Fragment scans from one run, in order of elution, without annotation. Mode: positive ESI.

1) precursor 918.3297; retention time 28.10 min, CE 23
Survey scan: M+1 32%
ions <- data.frame(Mz = c(202.0888, 212.0480, 228.9685, 242.0491, 291.9520, 467.9620, 642.8702),
  I = c(100, 51, 88, 59, 56, 56, 61))

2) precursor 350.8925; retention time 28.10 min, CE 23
ions <- data.frame(Mz = c(52.5308, 54.7597, 55.1805, 59.7664, 61.7971, 66.3265, 134.8497, 149.2406, 174.8380, 217.4122, 219.5769, 228.9673, 229.5113),
  I = c(62, 50, 53, 52, 54, 53, 58, 57, 59, 52, 54, 100, 55))

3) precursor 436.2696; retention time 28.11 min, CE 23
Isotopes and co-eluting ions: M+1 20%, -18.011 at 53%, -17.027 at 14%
ions <- data.frame(Mz = c(63.0937, 125.1378, 202.0890, 228.9623, 257.2335, 299.1293, 357.4261, 379.1917, 395.0593),
  I = c(51, 60, 100, 82, 53, 51, 45, 49, 49))

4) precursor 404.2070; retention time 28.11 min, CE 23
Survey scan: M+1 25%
ions <- data.frame(Mz = c(108.0670, 202.0890, 228.9649, 248.0436, 272.9140),
  I = c(56, 100, 77, 54, 56))

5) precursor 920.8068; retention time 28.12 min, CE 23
ions <- data.frame(Mz = c(326.7738, 394.1234, 588.8607, 689.4807, 692.8270, 699.1107),
  I = c(96, 87, 77, 100, 87, 80))

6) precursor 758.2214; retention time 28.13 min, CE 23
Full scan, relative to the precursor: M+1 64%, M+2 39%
ions <- data.frame(Mz = c(82.9450, 88.9782, 91.0574, 145.9371, 149.0451, 167.0552, 221.0844, 225.0439, 239.0951, 281.0513, 295.1037, 299.0616, 341.0188, 355.0702, 359.0289, 369.1224, 404.4260, 415.0363, 429.0888, 503.1074, 534.2123, 551.9420),
  I = c(7, 7, 6, 5, 11, 11, 20, 8, 19, 48, 11, 100, 10, 51, 40, 7, 6, 45, 72, 61, 6, 6))

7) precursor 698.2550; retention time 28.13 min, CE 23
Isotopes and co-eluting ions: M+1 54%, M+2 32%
ions <- data.frame(Mz = c(221.0835, 228.9615, 293.0087, 295.1028, 369.1225, 514.1732, 608.8010),
  I = c(71, 93, 64, 83, 100, 78, 67))

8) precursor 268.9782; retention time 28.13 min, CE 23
ions <- data.frame(Mz = c(89.9735, 193.2082, 224.2515),
  I = c(96, 100, 78))

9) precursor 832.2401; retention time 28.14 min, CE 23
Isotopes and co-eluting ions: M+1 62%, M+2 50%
ions <- data.frame(Mz = c(116.9895, 149.0451, 202.0890, 221.0846, 225.9698, 239.0953, 241.8784, 281.0520, 299.0622, 355.0701, 355.0954, 415.0371, 429.0886, 457.3116, 464.1703, 535.4763, 691.1787, 724.4878),
  I = c(7, 8, 12, 16, 8, 25, 7, 15, 28, 100, 9, 10, 20, 8, 8, 7, 8, 8))

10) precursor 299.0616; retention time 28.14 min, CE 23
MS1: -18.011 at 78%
ions <- data.frame(Mz = c(70.9900, 147.9966, 212.1848, 225.1273, 228.9645, 299.0615),
  I = c(63, 67, 61, 94, 100, 79))

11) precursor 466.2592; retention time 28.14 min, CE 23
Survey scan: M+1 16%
ions <- data.frame(Mz = c(73.9812, 91.9537, 191.8508, 196.0570, 202.0891, 220.7785, 228.9681, 377.9433),
  I = c(47, 51, 54, 49, 100, 46, 79, 48))

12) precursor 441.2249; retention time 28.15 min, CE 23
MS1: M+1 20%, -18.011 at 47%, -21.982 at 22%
ions <- data.frame(Mz = c(73.9821, 202.0658, 206.2031, 228.9668, 356.1790, 441.2243),
  I = c(3, 5, 4, 6, 3, 100))

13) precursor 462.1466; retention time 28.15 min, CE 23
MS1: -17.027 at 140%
ions <- data.frame(Mz = c(70.0244, 73.0718, 89.9852, 202.0892, 228.9642, 282.2684, 341.2714),
  I = c(47, 43, 54, 96, 100, 48, 47))

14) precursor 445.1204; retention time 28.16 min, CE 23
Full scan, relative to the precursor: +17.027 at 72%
ions <- data.frame(Mz = c(134.9684, 144.9381, 151.8906, 187.8676, 199.7672),
  I = c(86, 92, 100, 96, 93))

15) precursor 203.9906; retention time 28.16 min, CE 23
ions <- data.frame(Mz = c(107.0821, 127.0586, 132.1328, 202.0659, 202.0891, 203.9906),
  I = c(13, 18, 18, 25, 29, 100))

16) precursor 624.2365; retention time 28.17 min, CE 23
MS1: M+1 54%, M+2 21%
ions <- data.frame(Mz = c(88.9784, 141.8925, 181.9528, 199.0960, 208.9170, 228.9635, 331.8947, 418.6527),
  I = c(43, 36, 36, 38, 41, 100, 41, 42))

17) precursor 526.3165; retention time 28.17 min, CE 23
ions <- data.frame(Mz = c(323.7801, 325.7562, 384.8396, 429.9305, 486.8244, 502.3667),
  I = c(94, 100, 81, 84, 83, 87))

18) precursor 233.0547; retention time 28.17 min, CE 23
ions <- data.frame(Mz = c(66.9675, 88.9782, 104.0615, 116.8597, 156.0184, 202.0891, 228.9668, 233.0547),
  I = c(13, 24, 11, 10, 11, 17, 21, 100))

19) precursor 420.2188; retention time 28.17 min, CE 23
ions <- data.frame(Mz = c(50.1908, 53.3490, 67.2486, 70.2949, 74.2324, 84.3242, 85.1841, 96.5759, 96.9055, 228.9635, 274.8158),
  I = c(44, 42, 50, 61, 57, 54, 46, 54, 57, 100, 50))

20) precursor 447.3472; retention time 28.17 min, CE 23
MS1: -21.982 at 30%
ions <- data.frame(Mz = c(202.0890, 282.1831, 293.7512, 429.1463),
  I = c(100, 50, 51, 85))

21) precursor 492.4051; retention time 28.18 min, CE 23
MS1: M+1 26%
ions <- data.frame(Mz = c(88.9782, 228.9704, 252.0432, 346.8117, 381.2952),
  I = c(68, 100, 43, 51, 53))

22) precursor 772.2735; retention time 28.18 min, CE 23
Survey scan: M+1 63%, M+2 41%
ions <- data.frame(Mz = c(80.9482, 134.9316, 202.0890, 445.2154, 542.4666, 597.6600),
  I = c(49, 49, 100, 50, 59, 56))

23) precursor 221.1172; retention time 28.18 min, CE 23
ions <- data.frame(Mz = c(51.8949, 83.9433, 90.9769, 186.9351, 221.1171),
  I = c(7, 6, 18, 8, 100))

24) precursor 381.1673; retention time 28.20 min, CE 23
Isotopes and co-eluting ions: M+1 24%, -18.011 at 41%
ions <- data.frame(Mz = c(88.9111, 108.8546, 139.0714, 167.1451, 199.2394, 228.9684, 302.0376, 336.4081, 338.7847, 381.1671),
  I = c(4, 4, 4, 4, 4, 8, 4, 4, 5, 100))

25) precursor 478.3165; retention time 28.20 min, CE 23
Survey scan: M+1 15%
ions <- data.frame(Mz = c(88.9784, 144.1722, 166.9776, 224.0093, 283.8668, 407.8775, 458.5176),
  I = c(97, 83, 81, 100, 87, 91, 95))

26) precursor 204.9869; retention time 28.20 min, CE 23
ions <- data.frame(Mz = c(72.0688, 83.0348, 88.9782, 195.2473, 202.9751, 204.9869),
  I = c(11, 10, 18, 11, 10, 100))

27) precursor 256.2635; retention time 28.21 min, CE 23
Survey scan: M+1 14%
ions <- data.frame(Mz = c(228.9622, 256.2634),
  I = c(1, 100))

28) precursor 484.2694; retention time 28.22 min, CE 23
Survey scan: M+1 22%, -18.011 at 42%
ions <- data.frame(Mz = c(54.5043, 57.4410, 60.7657, 61.2377, 62.2543, 70.4239, 115.6212, 130.2308, 130.6961, 135.3252, 136.1030, 171.6497, 228.9660, 292.3679, 380.6294, 484.2744),
  I = c(22, 19, 19, 18, 18, 18, 18, 17, 19, 21, 20, 21, 100, 22, 23, 35))

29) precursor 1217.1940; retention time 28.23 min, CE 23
ions <- data.frame(Mz = c(155.8872, 202.0889, 228.9616, 357.3728, 656.8699, 684.2602, 841.9587),
  I = c(52, 100, 46, 53, 55, 48, 56))

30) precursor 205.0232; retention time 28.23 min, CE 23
ions <- data.frame(Mz = c(88.9783, 95.0567, 205.0234),
  I = c(10, 10, 100))

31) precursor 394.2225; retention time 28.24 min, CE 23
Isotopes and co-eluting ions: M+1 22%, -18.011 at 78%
ions <- data.frame(Mz = c(60.9436, 83.8866, 129.9183, 142.9149, 228.9617),
  I = c(47, 42, 41, 40, 100))

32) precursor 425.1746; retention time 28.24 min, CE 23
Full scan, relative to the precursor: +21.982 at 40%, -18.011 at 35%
ions <- data.frame(Mz = c(51.9668, 93.0549, 96.0630, 141.9694, 147.0837, 155.9719, 190.9112, 228.9695, 247.1051, 417.2574, 425.1775),
  I = c(20, 20, 21, 21, 23, 22, 21, 30, 22, 23, 100))

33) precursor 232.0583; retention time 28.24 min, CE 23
ions <- data.frame(Mz = c(74.8880, 114.1254, 156.8562, 156.9870, 202.0656, 228.9680, 232.0581),
  I = c(12, 14, 11, 11, 23, 12, 100))

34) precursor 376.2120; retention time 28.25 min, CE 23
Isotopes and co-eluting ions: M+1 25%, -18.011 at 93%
ions <- data.frame(Mz = c(54.9430, 58.0594, 88.9782, 89.8819, 134.8923, 228.9705, 249.1916, 376.2126),
  I = c(48, 44, 100, 47, 47, 64, 53, 49))

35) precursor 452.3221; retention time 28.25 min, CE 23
ions <- data.frame(Mz = c(94.1099, 228.9620, 230.1666, 310.8349, 325.8557, 400.9475, 441.7085),
  I = c(67, 83, 68, 68, 76, 78, 100))

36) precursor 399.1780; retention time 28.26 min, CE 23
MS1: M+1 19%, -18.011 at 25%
ions <- data.frame(Mz = c(88.9782, 129.8945, 228.9701, 311.0695, 381.0509, 399.1774),
  I = c(2, 2, 2, 2, 2, 100))

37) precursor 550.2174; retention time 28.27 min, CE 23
ions <- data.frame(Mz = c(72.9353, 88.9443, 228.9641, 232.2915, 336.0024, 508.9707, 538.1277),
  I = c(83, 81, 100, 92, 86, 73, 84))

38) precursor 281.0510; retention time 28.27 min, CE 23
ions <- data.frame(Mz = c(163.9015, 202.0890, 228.9636, 281.0517),
  I = c(38, 80, 52, 100))

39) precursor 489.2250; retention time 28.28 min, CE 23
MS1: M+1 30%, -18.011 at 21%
ions <- data.frame(Mz = c(100.0937, 121.8785, 188.9317, 228.9602, 228.9726, 418.9955, 489.2259),
  I = c(7, 7, 7, 10, 9, 10, 100))

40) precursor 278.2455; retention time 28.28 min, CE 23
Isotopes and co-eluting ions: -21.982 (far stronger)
ions <- data.frame(Mz = c(52.2175, 57.7946, 71.5359, 72.3895, 73.8990, 157.4111, 202.0871, 228.9635),
  I = c(51, 67, 54, 65, 61, 65, 75, 100))

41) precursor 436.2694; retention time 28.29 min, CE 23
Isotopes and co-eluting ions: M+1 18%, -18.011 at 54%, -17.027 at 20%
ions <- data.frame(Mz = c(129.9808, 228.9682, 237.2541, 288.2209, 294.1025, 328.4038),
  I = c(74, 100, 64, 71, 65, 70))

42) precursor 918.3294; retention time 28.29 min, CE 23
ions <- data.frame(Mz = c(378.8892, 391.3995, 547.7784, 676.6148),
  I = c(97, 89, 89, 100))

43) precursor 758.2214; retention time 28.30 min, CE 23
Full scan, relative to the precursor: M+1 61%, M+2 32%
ions <- data.frame(Mz = c(149.0448, 154.9850, 167.0554, 221.0842, 225.0435, 228.9647, 239.0954, 281.0507, 295.1034, 299.0616, 341.0182, 355.0693, 359.0301, 415.0354, 429.0882, 475.0016, 503.1078, 507.6536, 592.0020),
  I = c(8, 7, 9, 16, 13, 7, 19, 35, 7, 100, 9, 50, 35, 34, 60, 10, 60, 6, 6))

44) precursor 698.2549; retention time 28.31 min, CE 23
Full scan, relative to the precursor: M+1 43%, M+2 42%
ions <- data.frame(Mz = c(104.1269, 158.9300, 177.8610, 197.1577, 228.9621, 295.1038, 299.0616, 314.3760),
  I = c(80, 74, 85, 69, 80, 100, 86, 70))

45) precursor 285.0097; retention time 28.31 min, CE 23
ions <- data.frame(Mz = c(58.9616, 78.0382, 85.0665, 92.0647, 151.1189, 166.1579, 167.0578, 260.9142),
  I = c(80, 74, 97, 90, 77, 80, 86, 100))

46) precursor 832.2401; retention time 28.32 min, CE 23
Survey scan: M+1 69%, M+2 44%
ions <- data.frame(Mz = c(92.9600, 171.8959, 202.0779, 221.0843, 224.1061, 228.9678, 239.0951, 274.6975, 281.0518, 289.6982, 299.0620, 355.0693, 415.0377, 429.0871, 520.2586, 568.0734, 596.4519),
  I = c(8, 10, 48, 21, 8, 16, 13, 8, 16, 9, 28, 100, 12, 19, 8, 8, 10))

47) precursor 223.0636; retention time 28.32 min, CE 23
ions <- data.frame(Mz = c(64.0672, 116.0314, 190.1143, 202.0776, 210.9237, 223.0638),
  I = c(20, 21, 22, 100, 19, 58))

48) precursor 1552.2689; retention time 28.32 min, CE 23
ions <- data.frame(Mz = c(202.0783, 206.3966, 522.5040, 956.0928, 1003.6751),
  I = c(100, 23, 23, 18, 18))

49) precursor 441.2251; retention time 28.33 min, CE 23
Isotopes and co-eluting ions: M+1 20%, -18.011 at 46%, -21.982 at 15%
ions <- data.frame(Mz = c(136.1175, 202.0779, 203.0807, 228.9665, 273.7028, 369.2362, 441.2245),
  I = c(4, 20, 5, 6, 4, 5, 100))

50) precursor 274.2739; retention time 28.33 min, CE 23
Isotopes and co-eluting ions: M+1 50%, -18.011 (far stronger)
ions <- data.frame(Mz = c(73.0279, 145.1246, 202.0777, 274.2741),
  I = c(11, 11, 66, 100))

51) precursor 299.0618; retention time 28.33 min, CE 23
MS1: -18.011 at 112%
ions <- data.frame(Mz = c(52.9262, 85.0524, 202.0776, 225.1288),
  I = c(19, 21, 100, 27))

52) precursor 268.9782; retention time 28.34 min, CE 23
ions <- data.frame(Mz = c(53.0302, 60.9119, 61.0056, 68.0237, 202.0779, 228.9718),
  I = c(23, 22, 23, 23, 100, 36))

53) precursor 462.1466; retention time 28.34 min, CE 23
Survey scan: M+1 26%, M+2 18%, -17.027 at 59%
ions <- data.frame(Mz = c(71.0913, 115.8655, 202.0777, 228.9653, 344.3592, 387.3047),
  I = c(14, 15, 100, 20, 14, 20))

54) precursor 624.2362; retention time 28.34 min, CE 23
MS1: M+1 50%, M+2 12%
ions <- data.frame(Mz = c(65.9041, 130.8637, 189.0754, 201.8915, 202.0774, 228.9601, 232.1453, 352.7021, 511.2941, 527.7484, 574.9871),
  I = c(22, 24, 22, 23, 100, 27, 20, 23, 22, 22, 24))

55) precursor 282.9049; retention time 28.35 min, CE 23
ions <- data.frame(Mz = c(75.0712, 77.0211, 127.9696, 202.0779, 228.9575, 228.9731, 239.1008),
  I = c(16, 15, 14, 100, 43, 69, 16))

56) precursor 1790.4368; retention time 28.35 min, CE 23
ions <- data.frame(Mz = c(157.0105, 169.0236, 176.7964, 195.2211, 202.0778, 208.6286, 211.8493, 251.7735, 283.5349, 355.7760, 414.9127, 439.7124, 475.7143, 741.7040, 847.6246, 1052.4017),
  I = c(17, 18, 19, 21, 100, 18, 19, 19, 19, 19, 17, 18, 18, 21, 18, 24))

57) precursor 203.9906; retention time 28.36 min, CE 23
ions <- data.frame(Mz = c(87.9819, 203.9906),
  I = c(11, 100))

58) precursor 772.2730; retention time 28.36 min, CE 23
ions <- data.frame(Mz = c(86.1072, 88.9785, 98.9269, 183.8421, 228.9650, 615.7535, 653.7410),
  I = c(46, 76, 46, 47, 100, 59, 55))

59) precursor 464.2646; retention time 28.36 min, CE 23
ions <- data.frame(Mz = c(57.3453, 58.5640, 88.9780, 103.4182, 121.7190, 154.5397, 160.5343, 185.4001, 228.9690, 269.6389, 450.4967),
  I = c(45, 40, 57, 36, 47, 41, 45, 47, 100, 45, 52))

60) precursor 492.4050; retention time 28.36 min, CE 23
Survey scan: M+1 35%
ions <- data.frame(Mz = c(126.1327, 210.2242, 228.9600, 245.2342, 270.7422, 299.2845, 308.3575),
  I = c(99, 98, 100, 91, 86, 95, 96))

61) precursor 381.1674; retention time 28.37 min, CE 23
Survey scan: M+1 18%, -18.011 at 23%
ions <- data.frame(Mz = c(81.9288, 114.0060, 162.1275, 198.0934, 228.9674, 299.0627, 337.2997, 381.1678),
  I = c(6, 5, 7, 6, 9, 7, 6, 100))

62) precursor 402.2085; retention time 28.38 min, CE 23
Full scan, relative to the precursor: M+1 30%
ions <- data.frame(Mz = c(54.5853, 57.1978, 61.9301, 69.2423, 69.2762, 92.3037, 92.4638, 100.2690, 233.9348, 282.3571, 285.9555),
  I = c(83, 97, 89, 92, 95, 88, 75, 87, 98, 100, 87))

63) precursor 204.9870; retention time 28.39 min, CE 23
ions <- data.frame(Mz = c(88.9783, 95.0364, 204.9871),
  I = c(16, 10, 100))

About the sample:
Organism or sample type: Homo sapiens
Mass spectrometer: Thermo Orbitrap Exploris 240
Time: 72 hours post infection
Treatment: HCMV infection (TB40/E-GFP)
Strain: HFF-hTERT fibroblasts
Material: cultured fibroblast cells
This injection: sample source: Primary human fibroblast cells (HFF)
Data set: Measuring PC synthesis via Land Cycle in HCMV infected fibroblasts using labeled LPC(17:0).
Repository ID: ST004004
